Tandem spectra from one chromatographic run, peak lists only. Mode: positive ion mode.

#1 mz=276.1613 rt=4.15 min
130.0686	66
132.0876	30
146.0637	119
147.0678	128
158.0564	42
159.0685	232
160.0753	146
162.0545	190
172.0757	54
173.0802	38
175.0617	999
176.0686	218
179.0572	39
186.0906	141
187.0930	27
188.0757	114
189.0838	42
191.0562	29
202.0897	127
273.1941	33
274.1812	804
276.1649	114

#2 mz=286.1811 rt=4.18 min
132.0470	66
146.0586	109
147.0673	95
158.0584	157
159.0687	562
160.0747	192
162.0546	231
172.0753	242
173.0809	76
174.0564	72
175.0609	304
176.0725	91
183.0677	122
184.0765	300
185.0825	161
198.0904	676
199.0941	104
200.0744	97
212.1104	107
240.1408	68
270.1867	75
286.1812	999

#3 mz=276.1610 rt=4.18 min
133.0537	59
134.0578	46
147.0693	167
158.0572	80
159.0687	351
160.0694	44
162.0537	136
172.0777	107
173.0764	114
174.0612	56
175.0643	977
176.0685	112
178.0519	48
186.0844	86
188.0688	112
189.0696	90
194.9076	50
202.0845	103
203.0896	44
273.2076	73
274.1797	999
276.1572	347

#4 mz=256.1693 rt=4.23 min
103.0539	79
128.0459	79
134.0580	100
147.0675	349
158.0643	152
159.0681	322
160.0740	106
168.0784	76
173.0861	89
174.0574	184
175.0610	796
176.0798	81
182.0806	79
184.0763	371
185.0810	168
186.0542	999
188.0685	281
189.0789	89
198.9059	97
200.0672	135
202.0918	160
252.9394	95

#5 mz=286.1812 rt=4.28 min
130.0648	69
146.0605	54
158.0598	99
159.0674	509
160.0721	111
162.0548	143
171.0673	42
172.0751	157
174.0640	45
175.0645	251
176.0698	80
183.0681	120
184.0757	378
185.0815	119
188.0717	115
198.0908	382
199.0980	81
212.1055	96
226.1239	57
240.1395	71
284.2041	49
286.1803	999

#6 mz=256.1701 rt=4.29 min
120.0536	43
132.0365	51
146.0612	141
147.0658	97
159.0661	521
168.0797	46
169.0764	49
170.0641	60
171.0630	44
172.0771	223
173.0753	43
174.0535	90
175.0643	372
184.0761	345
185.0837	188
186.0550	999
188.0708	236
198.0998	51
199.0681	44
200.0708	62
202.0832	141
256.1694	344

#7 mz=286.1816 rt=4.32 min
146.0593	79
147.0664	48
158.0593	177
159.0685	504
162.0561	217
168.0830	46
172.0755	240
174.0554	82
175.0628	241
176.0696	89
183.0686	153
184.0764	462
185.0824	111
186.0677	136
188.0723	135
198.0921	674
199.0984	67
212.1073	106
226.1244	72
240.1363	61
284.1972	54
286.1818	999

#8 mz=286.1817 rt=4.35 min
130.0657	62
145.0512	46
146.0591	73
158.0612	129
159.0679	636
160.0724	61
162.0556	227
172.0760	213
175.0627	270
176.0684	53
183.0679	111
184.0757	476
185.0828	89
186.0782	109
188.0701	114
198.0913	515
199.0963	77
212.1063	64
226.1225	58
240.1354	46
284.1988	76
286.1812	999

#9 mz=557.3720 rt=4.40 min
159.0678	45
199.9683	54
240.1304	49
268.1807	25
269.9682	54
270.1859	888
271.1870	173
272.1996	977
273.2061	80
274.1834	101
284.2071	44
286.1819	999
287.1853	121
288.1950	367
289.1917	114
294.1844	49
298.2215	34
327.1239	62
423.7378	39

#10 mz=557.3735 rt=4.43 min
124.9921	38
159.0760	26
162.0563	28
164.0585	42
174.0943	36
184.0676	31
186.0889	40
199.0951	51
268.1762	38
270.1866	999
271.1868	146
272.1985	533
273.2086	162
274.1821	45
284.1783	38
285.2128	39
286.1782	542
287.1794	117
288.1965	407
289.2040	75
300.1953	35
347.3131	45

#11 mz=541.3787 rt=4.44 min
159.0694	15
172.0733	17
185.0864	38
219.9306	13
253.1529	18
268.1658	19
270.1852	999
271.1904	285
271.3379	14
272.2007	813
273.2068	109
274.1734	15
286.1821	65
288.1879	26
340.2811	18
347.0162	22
371.1621	15
419.1974	16
424.1712	17
497.1554	21
523.2999	18

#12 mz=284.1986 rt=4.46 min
146.0592	128
156.0759	87
158.0599	264
159.0681	683
160.0770	99
162.0536	174
170.0615	86
172.0784	231
174.0553	99
175.0622	323
176.0744	92
183.0679	314
184.0749	810
185.0842	148
186.0571	372
188.0705	205
198.0899	999
202.0891	91
212.1056	147
226.1251	191
240.1363	118
284.1991	229

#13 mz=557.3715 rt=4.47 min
159.0698	65
160.0746	26
172.0735	43
184.0734	25
185.0779	36
199.0954	26
203.0996	29
210.9868	25
230.1519	35
270.1851	999
271.1893	126
272.2002	567
273.2059	45
284.2002	93
285.1916	31
286.1798	351
287.1833	40
288.1953	549
289.1958	148
301.1793	37
484.4892	30
534.5588	28

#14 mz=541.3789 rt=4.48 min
69.0699	33
160.0746	26
183.1579	20
216.1191	21
268.1661	22
270.1858	999
270.9884	18
271.1891	163
272.2005	811
273.2067	72
274.1833	25
284.1626	18
286.1720	49
287.1757	47
288.2027	27
357.1226	17
365.1413	24

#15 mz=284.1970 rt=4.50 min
146.0605	135
156.0811	101
158.0589	239
159.0683	641
160.0766	132
162.0556	156
172.0767	251
173.0866	87
174.0587	98
175.0629	218
183.0695	229
184.0762	860
185.0817	203
186.0587	212
188.0721	163
198.0916	999
199.0950	144
200.0754	77
202.0906	102
212.1074	155
226.1257	77
240.1383	101

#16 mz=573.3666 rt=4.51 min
133.0495	27
159.0683	47
162.0524	32
175.0547	28
195.0155	26
201.0792	24
270.1638	27
272.2050	59
284.1976	41
285.1885	24
286.1786	999
287.1845	194
288.1972	738
289.1945	142
291.0887	32
294.1963	79
298.2156	33
300.1986	40
362.1758	23
396.9884	27
476.0527	39
520.9707	31

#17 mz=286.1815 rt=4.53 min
146.0603	64
158.0606	133
159.0682	744
160.0743	104
162.0558	215
172.0766	255
173.0831	48
174.0543	76
175.0626	251
176.0690	65
183.0684	138
184.0760	370
185.0826	101
186.0835	129
188.0699	88
198.0913	449
199.0965	90
202.0844	52
212.1087	56
240.1402	81
270.1870	45
286.1812	999

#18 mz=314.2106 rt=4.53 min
146.0633	133
158.0575	149
159.0700	428
160.0717	151
162.0568	263
167.0772	106
172.0745	417
174.0481	250
175.0589	85
176.0631	120
183.0634	96
184.0766	441
185.0812	135
186.0608	181
188.0733	157
196.0806	109
198.0934	109
212.1090	120
283.0327	104
296.1945	96
312.1885	133
314.2114	999

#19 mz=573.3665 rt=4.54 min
159.0684	36
172.0738	22
173.0786	26
175.0549	31
177.0508	33
185.0783	75
186.0769	26
188.0799	47
198.0910	30
199.0957	33
272.2016	31
284.1920	51
285.2054	76
286.1788	999
287.1822	257
288.1952	632
289.2012	72
290.2087	23
298.2291	26
299.2283	58
300.1962	32
330.9059	26

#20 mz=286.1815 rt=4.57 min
146.0595	64
158.0603	158
159.0685	854
160.0740	82
162.0550	220
172.0754	270
173.0819	70
175.0621	359
176.0701	73
183.0680	120
184.0760	360
185.0814	112
186.0827	116
188.0718	115
198.0917	497
199.0948	111
200.0982	51
212.1066	98
226.1238	61
240.1397	85
284.1996	179
286.1803	999

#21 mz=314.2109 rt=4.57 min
130.0615	92
134.0585	84
146.0544	146
159.0660	183
160.0742	240
161.0519	136
162.0615	126
172.0779	185
173.0793	188
174.0524	168
175.0627	378
176.0765	121
183.0687	208
184.0746	527
185.0800	250
188.0688	148
198.0886	168
202.0861	96
224.1289	77
238.1080	84
312.1921	218
314.2067	999

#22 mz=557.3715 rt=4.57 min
146.0572	13
159.0601	12
160.0746	11
175.0480	19
184.0735	14
185.0867	12
188.0730	11
270.1858	999
271.1880	159
272.1999	548
273.2053	102
284.1975	146
285.1993	24
286.1799	414
287.1824	74
288.0189	11
288.1971	182
289.1974	70
298.2189	15
299.2246	14
320.2212	12
519.9233	23

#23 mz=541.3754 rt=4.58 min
172.0735	10
184.0730	19
185.0818	12
270.1855	999
271.1885	141
272.2019	676
273.2043	93

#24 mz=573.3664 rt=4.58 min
185.9722	72
198.0983	62
201.0790	72
251.1189	54
265.1373	54
270.1828	67
271.1808	100
272.1991	275
273.2076	241
284.1900	85
285.1917	74
286.1806	999
287.1886	298
288.1974	855
289.1938	213
298.2164	177
299.2209	151
300.1871	151
407.2003	56
419.2241	62
461.2739	54
509.8423	54

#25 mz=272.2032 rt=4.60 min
130.0661	10
145.0524	10
158.0610	14
159.0693	493
160.0724	52
168.0816	40
169.0845	9
170.0612	6
172.0770	214
173.0815	49
174.0865	7
183.0685	5
184.0770	274
185.0829	139
186.0884	54
187.0940	9
198.0904	26
200.1057	8
270.1872	412
272.2036	999

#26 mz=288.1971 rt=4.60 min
146.0581	53
147.0667	30
158.0603	40
159.0692	362
160.0732	42
162.0560	103
172.0762	86
173.0794	33
174.0571	29
175.0636	229
176.0669	31
183.0687	49
184.0756	152
185.0832	48
186.0793	59
188.0696	54
198.0910	211
199.0954	39
200.1033	24
212.1051	30
286.1813	367
288.1975	999

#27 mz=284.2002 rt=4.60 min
146.0592	185
158.0610	160
159.0683	557
160.0681	73
162.0552	171
171.0694	77
172.0762	364
174.0540	200
175.0646	420
176.0678	77
183.0682	279
184.0769	722
185.0831	167
186.0587	361
188.0706	220
198.0914	999
199.0968	198
200.0709	127
212.1083	156
226.1240	83
240.1410	186
284.1992	246

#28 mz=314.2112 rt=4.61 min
120.0399	75
156.0789	80
158.0586	200
159.0690	714
160.0746	287
162.0538	90
172.0742	370
173.0846	114
175.0640	267
176.0698	65
184.0763	518
185.0811	208
188.0694	263
197.0861	84
202.0837	142
216.1100	116
225.0503	72
238.1165	77
296.2087	75
303.7515	64
312.1920	144
314.2097	999

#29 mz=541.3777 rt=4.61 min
184.2120	11
185.0868	13
186.0912	17
270.1872	634
271.1897	131
272.2025	999
273.2038	120
378.3899	12

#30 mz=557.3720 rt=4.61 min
166.1063	14
177.1609	17
184.7834	15
202.0837	17
245.0253	19
270.1845	409
271.1889	109
272.2010	999
273.2044	134
275.2161	14
284.1990	24
286.1790	345
287.1830	97
288.1948	396
289.1936	21
348.1816	14
436.4555	13
462.1098	20
480.1921	14
500.4450	19
537.1415	17
545.1782	13

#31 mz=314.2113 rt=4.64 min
158.0581	96
159.0681	467
160.0733	90
162.0600	82
172.0771	254
173.0821	93
174.0553	56
175.0607	169
176.0687	73
184.0766	353
185.0864	83
186.0881	131
188.0707	118
196.0731	227
198.0880	112
202.0816	57
210.0923	63
212.1039	61
216.0984	55
230.1217	109
296.1940	67
314.2105	999

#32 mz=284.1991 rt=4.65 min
130.0667	72
146.0609	240
147.0668	90
158.0586	254
159.0670	372
162.0573	144
172.0752	146
174.0559	161
175.0639	999
183.0706	80
184.0742	367
185.0828	99
186.0563	631
188.0718	159
198.0930	484
199.0948	117
200.0756	118
201.0777	65
202.0847	96
212.1054	69
240.1385	122
284.2019	249

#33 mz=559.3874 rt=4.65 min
159.0721	37
160.0828	24
162.0648	24
173.1205	28
175.0632	26
184.0823	29
187.0431	21
198.0896	20
270.1835	345
271.1887	125
272.2008	999
273.2036	189
274.2000	22
277.1652	29
286.1874	19
288.1978	506
289.2029	87
290.2036	36
296.2005	30
301.2018	20

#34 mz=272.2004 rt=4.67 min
116.0511	9
130.0593	13
148.0669	10
158.0569	19
159.0672	361
160.0694	26
168.0806	17
172.0754	189
173.0804	24
175.0638	63
184.0746	178
185.0826	64
186.0663	52
187.0602	9
188.0667	26
189.0796	15
202.0835	9
212.0994	13
214.1186	11
269.0437	10
270.1856	266
272.2008	999

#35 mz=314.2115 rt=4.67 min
146.0600	76
158.0621	126
159.0690	519
160.0734	194
162.0551	86
172.0756	337
173.0824	66
174.0579	66
175.0637	292
176.0667	74
183.0678	54
184.0729	296
185.0817	82
186.0888	69
188.0727	112
198.0924	158
200.1046	57
202.0852	54
212.1039	61
216.0957	76
296.2050	87
314.2114	999

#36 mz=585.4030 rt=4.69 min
160.0666	50
198.0894	46
242.9443	75
270.1845	48
273.2041	53
286.1890	57
288.1957	896
289.1990	215
296.1994	377
297.2030	61
298.2163	999
299.2202	307
300.1946	221
301.1956	101
313.2223	48
314.2210	70
379.1831	70
380.1896	52
381.1472	48
391.1423	64
570.3612	59
583.3654	46

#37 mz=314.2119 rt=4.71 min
158.0617	80
159.0676	556
160.0765	91
162.0564	121
172.0759	421
173.0820	44
174.0526	85
175.0624	189
176.0718	51
183.0641	70
184.0745	221
185.0746	41
186.0894	89
188.0697	111
196.0755	92
198.0894	138
202.0891	82
210.0928	59
216.1025	99
296.2016	135
312.1923	87
314.2116	999

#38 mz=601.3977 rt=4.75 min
159.0681	30
160.0745	71
162.0483	25
172.0686	37
174.9955	25
216.1054	41
239.1342	37
288.1948	884
289.1935	116
296.0903	31
296.2000	31
298.2110	25
299.2135	28
302.2089	55
309.3198	31
310.1808	46
312.0500	25
312.1903	101
313.1882	38
314.2107	999
315.2132	321
377.2123	24

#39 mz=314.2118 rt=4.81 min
158.0594	82
159.0676	375
160.0736	143
162.0551	122
172.0753	235
173.0804	67
174.0574	63
175.0631	187
176.0702	54
183.0695	63
184.0763	254
185.0819	91
186.0883	66
188.0680	97
196.0747	80
198.0896	61
200.1025	37
212.1042	42
216.1014	42
296.2039	56
312.2053	37
314.2128	999

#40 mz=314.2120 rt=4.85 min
146.0596	55
158.0618	87
159.0694	298
160.0731	74
162.0551	105
172.0764	249
174.0556	54
175.0625	346
183.0690	66
184.0764	224
185.0835	112
186.0919	47
188.0717	130
189.0774	43
196.0752	63
198.0928	71
200.0998	50
202.0864	46
216.1010	81
296.2009	45
312.2115	46
314.2122	999

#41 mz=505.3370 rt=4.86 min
83.0867	108
85.0268	105
97.0619	166
123.1253	61
125.1421	58
135.1218	166
136.1256	69
153.0594	58
153.1257	999
154.1311	179
163.1458	69
171.1369	640
172.1430	110
186.0942	55
231.1203	80
288.1816	66
290.0783	97
303.9628	55
308.2003	66
386.1917	105
505.3338	77

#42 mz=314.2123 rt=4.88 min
146.0597	69
158.0598	125
159.0680	517
160.0734	92
162.0557	102
172.0761	313
173.0818	40
174.0572	69
175.0639	294
176.0668	67
183.0687	39
184.0754	158
185.0810	47
186.0918	63
188.0703	120
198.0925	90
199.0956	40
210.0936	45
212.1057	56
216.1044	62
296.2022	87
314.2133	999

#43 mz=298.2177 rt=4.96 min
129.0409	17
144.0765	16
146.0561	28
156.0758	16
159.0681	380
160.0717	54
168.0806	53
171.0967	21
172.0751	302
173.0819	43
174.0861	25
183.0717	33
184.0753	294
185.0801	104
186.0921	55
198.0917	55
200.0837	15
202.0835	27
211.0929	19
212.0994	20
296.2023	75
298.2156	999

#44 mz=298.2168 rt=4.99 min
145.0527	15
146.0573	32
158.0600	19
159.0103	15
159.0691	274
160.0776	33
168.0808	47
172.0783	204
173.0825	53
175.0604	19
183.0658	26
184.0769	348
185.0836	274
186.0890	74
187.0892	13
196.0762	13
197.0861	14
198.0907	52
210.0929	31
228.1356	14
296.2043	73
298.2176	999

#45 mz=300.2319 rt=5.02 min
145.0522	12
158.0670	8
159.0683	285
160.0746	46
162.0551	8
168.0810	19
171.0668	7
172.0770	178
173.0795	59
175.0603	7
183.0694	10
184.0750	190
185.0836	136
186.0892	52
198.0896	29
200.0968	12
212.1046	12
214.1189	9
228.1292	17
242.1547	10
298.2170	612
300.2325	999

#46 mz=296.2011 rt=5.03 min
86.0288	29
130.0740	32
156.0773	26
159.0714	193
160.0667	24
168.0823	78
172.0768	217
173.0815	38
183.0697	64
184.0767	999
185.0835	462
186.0898	145
188.0732	28
198.0929	248
199.0983	98
200.1025	29
205.0575	28
209.1118	29
210.0893	72
211.0967	28
245.1052	25
296.1996	228

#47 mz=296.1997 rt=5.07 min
114.9280	30
130.0669	48
144.0386	24
145.0501	44
156.0761	25
159.0690	395
160.0732	24
168.0811	100
172.0771	223
173.0830	24
183.0626	64
183.1411	24
184.0760	999
185.0852	524
186.0909	94
198.0924	64
199.1049	24
200.0556	26
210.0943	55
229.1514	24
240.1315	32
296.1981	111

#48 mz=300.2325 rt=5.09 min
147.0605	8
158.0702	10
159.0687	264
160.0745	43
168.0798	10
172.0763	198
173.0819	37
174.0578	12
175.0597	22
183.0659	12
184.0770	211
185.0837	108
186.0886	56
189.1103	8
198.0958	23
199.0947	11
200.1133	8
213.1084	7
214.1028	9
270.1848	7
298.2170	493
300.2330	999

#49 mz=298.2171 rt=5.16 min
158.0575	32
159.0683	888
160.0686	92
162.0601	20
168.0781	127
169.0822	15
169.7985	13
172.0765	505
173.0822	67
174.0693	13
183.0702	13
184.0760	999
185.0819	454
186.0897	170
187.0901	23
198.0917	84
200.1062	23
202.0972	15
212.1051	33
214.1185	29
228.1304	19
240.7734	14

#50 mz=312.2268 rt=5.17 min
130.0666	177
146.0614	358
147.0671	114
159.0681	337
160.0809	114
172.0777	337
174.0545	474
175.0623	999
176.0655	292
183.0675	200
184.0759	360
185.0826	177
186.0540	259
188.0686	396
189.0761	127
198.0888	555
210.0898	145
212.1089	256
245.1073	157
254.1632	117
268.1693	145
310.2148	497

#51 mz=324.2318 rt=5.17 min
107.0852	53
146.0572	53
159.0677	237
160.0714	91
167.0729	53
168.0836	141
172.0772	523
173.0851	151
183.0683	125
184.0770	237
185.0843	231
186.0907	123
190.0316	135
198.0932	433
199.1012	152
200.1068	75
210.0898	61
211.0887	56
212.0946	53
225.1079	63
255.1857	58
324.2329	999

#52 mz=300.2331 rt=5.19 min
130.0613	8
145.0525	11
158.0565	15
159.0685	340
160.0726	40
168.0831	27
169.0836	9
172.0764	182
173.0827	43
174.0841	9
183.0697	9
184.0757	268
185.0827	149
186.0896	65
187.0941	8
198.0892	38
199.0952	15
200.1060	14
212.1094	8
214.1248	9
298.2178	592
300.2339	999

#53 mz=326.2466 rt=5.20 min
146.0341	26
158.0572	22
159.0655	185
160.0722	166
161.0762	45
162.0505	22
172.0748	468
173.0817	130
183.0723	63
184.0748	330
185.0837	116
186.0909	44
190.0347	29
197.0860	26
198.0907	256
199.0927	118
200.1041	38
213.1068	22
214.1279	58
310.2163	25
324.2318	416
326.2479	999

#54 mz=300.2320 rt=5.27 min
130.0813	28
146.0651	23
159.0685	215
160.0678	16
172.0784	153
173.0818	50
174.0804	43
184.0741	118
185.0824	104
186.0910	30
187.0519	31
190.0751	24
202.0928	21
214.0909	19
228.1357	19
246.1101	19
263.7694	21
288.1924	19
298.2172	240
300.2321	999

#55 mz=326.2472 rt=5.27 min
159.0678	262
160.0843	41
168.0838	42
172.0755	471
173.0784	229
174.0809	36
175.0633	36
182.0987	45
184.0767	144
185.0847	62
186.0911	59
190.0340	102
191.0218	58
198.0885	226
199.0990	56
200.1038	37
202.0566	35
210.0993	45
212.1044	37
225.1178	44
324.2326	353
326.2485	999

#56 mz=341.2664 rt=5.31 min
153.1279	188
158.0732	100
159.0680	999
160.0749	106
172.0732	525
173.0845	252
175.0627	282
176.0698	167
180.0745	103
183.0634	106
184.0738	173
185.0841	167
186.0582	395
188.0773	155
196.0764	213
198.0923	200
199.0938	158
200.0933	134
202.0875	106
239.1249	103
240.1412	155
324.2342	401

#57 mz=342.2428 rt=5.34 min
95.0753	45
159.0664	470
162.0522	98
168.1994	42
172.0767	289
174.0905	45
176.0703	72
184.0772	148
196.0763	138
198.0877	183
200.1081	70
202.1157	47
210.0898	60
226.1182	43
229.0993	56
240.1289	54
254.1514	69
297.2874	46
311.7576	73
324.2327	103
340.2328	291
342.2413	999

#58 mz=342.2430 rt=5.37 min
158.0548	51
159.0695	81
160.0726	56
172.0769	182
175.0660	118
184.0760	126
186.0907	67
188.0721	106
198.0875	82
200.1040	42
211.0887	41
214.1004	40
226.1234	50
230.1272	40
244.1362	45
254.1506	49
271.1493	36
296.2884	51
324.2340	77
325.2333	70
340.2244	139
342.2436	999

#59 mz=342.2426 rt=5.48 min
146.0187	59
158.0592	99
159.0673	459
160.0680	88
162.0542	104
172.0764	370
173.0841	99
175.0660	90
176.0678	62
183.0632	56
184.0768	160
185.0877	81
186.0916	56
188.0668	138
196.0769	52
198.0934	122
202.0936	58
210.0965	54
216.0999	72
324.2279	166
340.2344	121
342.2438	999

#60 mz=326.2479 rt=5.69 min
70.0745	146
128.0461	129
146.0285	258
159.0723	415
161.0274	174
162.0481	152
168.0833	281
172.0694	662
180.0519	432
182.0379	135
184.0724	606
185.0893	253
186.0908	730
188.0727	219
190.0272	399
198.0946	331
199.1041	168
221.1137	129
225.0264	152
291.1532	157
324.2483	236
326.2462	999

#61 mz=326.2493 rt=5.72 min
114.0409	83
116.9866	83
159.0668	591
160.0663	118
168.0804	152
171.0297	73
172.0763	180
173.0439	183
174.0354	80
183.0628	76
184.0745	221
185.0810	104
186.0882	149
190.0350	83
192.0357	104
209.0928	111
214.1276	83
273.1363	76
279.1312	135
310.3293	80
324.2369	86
326.2457	999

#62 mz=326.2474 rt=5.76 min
83.0516	54
98.9800	47
124.9920	79
146.0303	113
159.0619	153
160.0660	69
161.0840	71
172.0720	113
173.0865	66
180.0397	59
184.0757	322
185.0899	86
186.0887	74
190.0446	62
192.0269	52
198.0920	172
199.0771	54
228.1447	59
251.1892	64
312.2072	59
326.2468	999

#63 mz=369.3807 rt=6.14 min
97.0997	80
160.0749	69
172.0738	53
186.0943	64
202.0838	80
226.1377	61
268.2710	64
311.1955	66
324.3249	999
325.2133	35
325.3319	202
353.2672	66

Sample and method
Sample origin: Pseudomonas aeruginosa
MS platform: microTOF LC
Extract: ethyl acetate/methanol
Strain: PA14
Genotype: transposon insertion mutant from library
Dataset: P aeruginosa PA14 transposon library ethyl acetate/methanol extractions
